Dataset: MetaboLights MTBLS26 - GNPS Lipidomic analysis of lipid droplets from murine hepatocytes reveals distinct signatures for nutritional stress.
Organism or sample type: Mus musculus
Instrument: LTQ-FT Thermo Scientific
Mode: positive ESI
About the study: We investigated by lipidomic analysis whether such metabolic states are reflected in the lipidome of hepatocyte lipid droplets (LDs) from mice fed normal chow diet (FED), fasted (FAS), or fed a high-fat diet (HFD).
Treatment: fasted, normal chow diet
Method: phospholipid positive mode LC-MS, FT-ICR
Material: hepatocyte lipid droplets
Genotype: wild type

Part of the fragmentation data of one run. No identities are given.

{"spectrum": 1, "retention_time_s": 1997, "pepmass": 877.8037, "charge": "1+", "peak_list": {"575.462": 81, "576.468": 100, "577.474": 396, "578.462": 999, "579.459": 99, "580.439": 62, "602.347": 87, "602.925": 45, "603.510": 162, "604.442": 741, "606.447": 31, "842.651": 34, "860.521": 527}}

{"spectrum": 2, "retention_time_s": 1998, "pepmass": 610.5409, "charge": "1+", "peak_list": {"221.216": 49, "267.148": 34, "281.130": 107, "311.307": 53, "313.201": 483, "337.307": 190, "354.971": 999, "575.427": 382, "592.638": 31, "593.365": 148}}

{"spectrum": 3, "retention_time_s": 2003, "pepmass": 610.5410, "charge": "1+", "peak_list": {"221.104": 35, "267.100": 56, "281.070": 81, "311.366": 45, "313.212": 401, "337.311": 215, "355.085": 999, "371.004": 79, "575.484": 374, "593.156": 159}}

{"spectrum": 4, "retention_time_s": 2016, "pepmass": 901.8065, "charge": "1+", "peak_list": {"599.445": 33, "600.527": 33, "601.436": 593, "602.446": 999, "603.517": 259, "604.499": 328, "866.679": 213, "884.604": 889}}

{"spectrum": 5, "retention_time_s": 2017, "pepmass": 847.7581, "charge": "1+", "peak_list": {"547.500": 110, "548.383": 307, "549.399": 269, "550.464": 602, "552.376": 38, "573.385": 566, "574.393": 999, "575.523": 361, "576.552": 696, "577.516": 40, "578.506": 120, "601.437": 53, "602.555": 303, "812.634": 158, "830.560": 774, "831.120": 70}}

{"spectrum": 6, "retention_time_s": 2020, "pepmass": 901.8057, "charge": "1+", "peak_list": {"601.436": 399, "602.433": 999, "603.570": 159, "604.534": 451, "628.476": 38, "866.589": 73, "884.601": 781}}

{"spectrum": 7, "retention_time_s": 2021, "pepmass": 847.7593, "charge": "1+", "peak_list": {"547.390": 213, "548.381": 203, "549.394": 324, "550.451": 600, "552.486": 40, "573.413": 616, "574.471": 999, "575.483": 432, "576.423": 844, "578.550": 101, "601.559": 126, "602.559": 397, "604.563": 64, "812.771": 158, "829.960": 55, "830.571": 948}}

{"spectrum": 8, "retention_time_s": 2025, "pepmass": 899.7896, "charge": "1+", "peak_list": {"577.554": 48, "578.533": 37, "599.469": 277, "600.480": 434, "601.460": 233, "602.555": 405, "604.536": 37, "864.796": 123, "882.475": 999, "883.020": 358}}

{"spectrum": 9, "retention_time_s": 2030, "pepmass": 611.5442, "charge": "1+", "peak_list": {"221.236": 77, "263.260": 42, "267.136": 32, "268.082": 64, "281.032": 57, "282.042": 42, "313.229": 100, "314.324": 64, "337.396": 47, "338.321": 43, "355.010": 811, "355.987": 999, "371.993": 44, "576.575": 303, "593.750": 43, "594.436": 69}}

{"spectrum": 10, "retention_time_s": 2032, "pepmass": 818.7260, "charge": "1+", "peak_list": {"521.355": 298, "522.339": 35, "523.364": 563, "547.359": 999, "549.399": 444, "575.423": 864, "577.426": 329, "603.610": 120, "785.697": 46, "803.446": 174}}

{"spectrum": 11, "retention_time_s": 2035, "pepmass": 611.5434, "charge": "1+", "peak_list": {"221.159": 56, "267.092": 140, "268.082": 30, "281.216": 67, "282.122": 62, "313.272": 241, "314.325": 107, "338.364": 116, "355.009": 797, "356.016": 999, "371.990": 45, "576.443": 385, "593.551": 70, "594.483": 256}}

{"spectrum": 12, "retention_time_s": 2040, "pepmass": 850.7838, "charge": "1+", "peak_list": {"549.484": 31, "550.393": 62, "551.446": 404, "552.348": 109, "553.516": 101, "575.536": 86, "576.453": 279, "577.399": 999, "578.424": 60, "579.499": 67, "833.649": 149}}

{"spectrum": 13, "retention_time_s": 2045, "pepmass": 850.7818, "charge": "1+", "peak_list": {"549.530": 37, "550.356": 55, "551.433": 384, "552.408": 105, "553.478": 116, "575.338": 96, "576.470": 291, "577.467": 999, "578.438": 35, "579.586": 76, "833.641": 188}}

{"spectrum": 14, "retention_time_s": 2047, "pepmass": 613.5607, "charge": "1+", "peak_list": {"223.132": 61, "268.229": 65, "269.189": 96, "282.156": 190, "313.316": 361, "314.302": 440, "315.135": 58, "339.210": 489, "340.295": 307, "342.092": 74, "355.056": 445, "355.981": 942, "357.024": 958, "358.128": 999, "373.994": 123, "437.409": 57, "452.322": 60, "460.134": 86, "466.409": 55, "467.038": 62, "486.875": 71, "521.312": 90, "522.400": 58, "544.964": 262, "578.535": 909, "590.902": 120, "595.420": 410, "596.082": 228}}

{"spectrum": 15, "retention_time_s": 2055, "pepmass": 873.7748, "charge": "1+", "peak_list": {"573.430": 49, "574.421": 47, "575.514": 78, "576.472": 182, "599.443": 97, "600.417": 238, "601.428": 31, "602.584": 43, "838.705": 33, "856.547": 999, "857.130": 50}}

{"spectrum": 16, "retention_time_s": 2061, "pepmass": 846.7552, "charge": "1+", "peak_list": {"313.303": 41, "547.494": 252, "549.357": 605, "551.548": 62, "573.383": 999, "575.355": 729, "577.318": 131, "601.419": 254, "811.712": 123, "829.571": 724}}

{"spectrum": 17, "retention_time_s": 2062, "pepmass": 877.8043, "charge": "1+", "peak_list": {"313.283": 31, "575.403": 39, "576.561": 59, "577.474": 426, "578.449": 999, "579.564": 84, "580.422": 170, "601.626": 31, "602.597": 86, "603.470": 291, "604.438": 603, "842.692": 73, "860.242": 77, "860.765": 436}}

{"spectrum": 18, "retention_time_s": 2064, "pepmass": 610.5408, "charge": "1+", "peak_list": {"221.118": 50, "267.028": 69, "281.100": 50, "313.209": 255, "337.375": 97, "354.989": 999, "371.004": 49, "575.391": 279, "592.924": 75, "593.593": 48}}

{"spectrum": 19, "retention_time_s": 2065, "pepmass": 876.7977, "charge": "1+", "peak_list": {"575.432": 86, "576.449": 239, "577.431": 999, "578.602": 165, "579.684": 122, "602.403": 242, "603.523": 761, "841.730": 73, "859.554": 778}}

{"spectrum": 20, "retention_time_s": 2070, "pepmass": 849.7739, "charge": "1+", "peak_list": {"549.463": 153, "550.441": 214, "551.388": 182, "552.418": 340, "575.453": 584, "576.440": 999, "577.482": 107, "578.472": 217, "832.609": 120}}

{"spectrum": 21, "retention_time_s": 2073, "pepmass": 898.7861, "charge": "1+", "peak_list": {"577.450": 63, "599.479": 352, "601.427": 424, "603.542": 54, "863.619": 65, "881.636": 999}}

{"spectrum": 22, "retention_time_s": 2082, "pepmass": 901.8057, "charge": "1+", "peak_list": {"601.432": 496, "602.429": 999, "603.544": 206, "604.592": 242, "866.696": 78, "884.532": 565, "885.061": 113}}

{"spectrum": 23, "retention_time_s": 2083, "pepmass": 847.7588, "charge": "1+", "peak_list": {"313.334": 39, "339.309": 37, "547.550": 104, "548.418": 239, "549.417": 239, "550.432": 466, "573.418": 513, "574.451": 999, "575.486": 392, "576.484": 723, "577.586": 64, "578.582": 107, "601.519": 170, "602.484": 292, "604.571": 56, "812.654": 91, "830.547": 945}}

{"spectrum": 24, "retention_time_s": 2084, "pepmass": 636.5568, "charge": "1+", "peak_list": {"337.208": 190, "339.316": 274, "601.458": 999, "619.401": 653}}

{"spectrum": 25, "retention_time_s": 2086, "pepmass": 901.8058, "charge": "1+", "peak_list": {"600.805": 93, "601.496": 415, "602.462": 999, "603.571": 185, "604.493": 333, "866.727": 123, "884.658": 958}}

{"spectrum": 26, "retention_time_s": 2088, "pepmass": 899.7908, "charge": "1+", "peak_list": {"577.457": 39, "578.570": 45, "598.501": 35, "599.384": 94, "600.519": 217, "601.620": 70, "602.548": 283, "604.627": 30, "882.607": 999}}

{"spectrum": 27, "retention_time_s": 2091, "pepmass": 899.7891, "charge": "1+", "peak_list": {"317.227": 34, "577.458": 35, "599.526": 120, "600.393": 328, "601.567": 172, "602.554": 305, "603.493": 37, "626.458": 38, "864.599": 43, "882.664": 999}}

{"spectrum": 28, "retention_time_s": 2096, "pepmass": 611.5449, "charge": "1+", "peak_list": {"221.130": 36, "281.120": 53, "282.159": 57, "313.225": 132, "314.245": 140, "337.220": 75, "338.323": 39, "354.951": 644, "355.997": 999, "357.008": 34, "371.921": 74, "575.464": 34, "576.496": 202, "593.455": 61, "594.079": 92}}

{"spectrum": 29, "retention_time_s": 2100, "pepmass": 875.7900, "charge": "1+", "peak_list": {"575.407": 264, "576.429": 551, "577.488": 202, "578.528": 444, "601.508": 427, "602.439": 844, "604.422": 88, "840.603": 119, "857.963": 57, "858.600": 999}}
